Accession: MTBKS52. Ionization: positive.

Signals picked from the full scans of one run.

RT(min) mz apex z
2.61 311.113 4.7e1 -
2.61 344.076 2.0e1 -
2.62 368.097 3.5e1 -
2.62 112.953 7.1e0 -
2.63 186.951 2.3e1 -
2.65 404.152 1.9e1 -
2.66 371.001 1.8e1 -
2.68 433.179 1.1e1 -
2.69 114.971 1.1e1 -
2.71 102.090 1.4e1 -
2.71 100.504 8.1e0 -
2.72 404.145 3.5e1 -
2.72 158.003 2.7e1 -
2.72 117.935 8.1e0 -
2.73 112.020 8.1e0 -
2.74 173.126 2.0e1 -
2.74 145.934 1.0e1 -
2.75 114.967 1.4e1 -
2.75 158.076 8.7e0 -
2.77 130.965 4.3e1 -
2.77 156.962 1.0e1 -
2.78 404.139 4.6e1 -
2.78 182.966 8.1e0 -
2.78 157.136 7.1e0 -
2.79 142.965 8.1e0 -
2.79 131.036 6.5e0 -
2.80 110.014 6.1e0 -
2.82 102.090 1.6e1 -
2.83 186.955 2.4e1 -
2.84 114.972 1.3e1 -
2.84 156.970 8.1e0 -
2.85 128.952 4.6e1 -
2.85 154.987 9.8e0 -
2.86 259.039 4.6e1 -
2.87 145.923 1.0e1 -
2.87 159.962 1.0e1 -
2.87 189.125 2.4e1 -
2.87 112.016 9.1e0 -
2.87 117.944 8.2e0 -
2.91 102.009 1.2e1 -
2.92 229.146 1.4e1 -
2.93 342.217 4.9e1 -
2.93 476.162 1.4e1 -
2.93 261.143 1.3e1 -
2.93 100.508 9.9e0 -
2.93 112.969 6.5e0 -
2.96 182.982 8.1e0 -
2.97 359.223 9.1e0 -
3.00 145.054 6.1e0 -
3.03 157.999 3.6e1 -
3.03 186.954 2.2e1 -
3.04 298.093 4.2e1 -
3.04 117.930 9.1e0 -
3.05 112.013 9.1e0 -
3.06 502.123 2.1e1 -
3.06 155.005 1.1e1 -
3.09 231.167 3.7e1 -
3.10 111.985 1.1e1 -
3.11 158.002 3.0e1 -
3.11 100.504 7.8e0 -
3.12 130.964 3.8e1 -
3.12 116.068 7.1e0 -
3.15 111.979 1.2e1 -
3.16 887.223 7.1e0 -
3.18 130.967 4.9e1 -
3.19 110.018 1.2e1 -
3.22 593.196 2.2e1 -
3.22 156.966 8.1e0 -
3.23 483.038 3.1e1 -
3.23 102.090 1.2e1 -
3.24 406.130 2.3e1 -
3.24 427.058 9.1e0 -
3.25 376.162 1.1e1 -
3.26 114.968 1.3e1 -
3.26 111.984 1.0e1 -
3.26 111.018 2.4e1 -
3.27 130.006 1.4e1 -
3.29 727.198 1.1e1 -
3.31 112.013 1.2e1 -
3.31 112.953 9.1e0 -
3.31 623.121 6.1e0 -
3.31 169.979 6.2e0 -
3.32 338.084 2.5e1 -
3.32 195.065 8.1e0 -
3.34 130.964 4.3e1 -
3.37 102.087 1.0e1 -
3.37 222.117 8.8e0 -
3.37 111.018 2.5e1 -
3.37 110.017 1.0e1 -
3.38 128.952 3.9e1 -
3.38 599.149 3.0e1 -
3.38 159.963 1.2e1 -
3.40 186.954 2.8e1 -
3.43 295.155 9.1e0 -
3.45 115.962 7.7e0 -
3.45 236.940 6.1e0 -
3.48 157.999 2.6e1 -
3.49 171.985 7.5e0 -
3.50 186.957 2.3e1 -
3.50 177.044 9.1e0 -
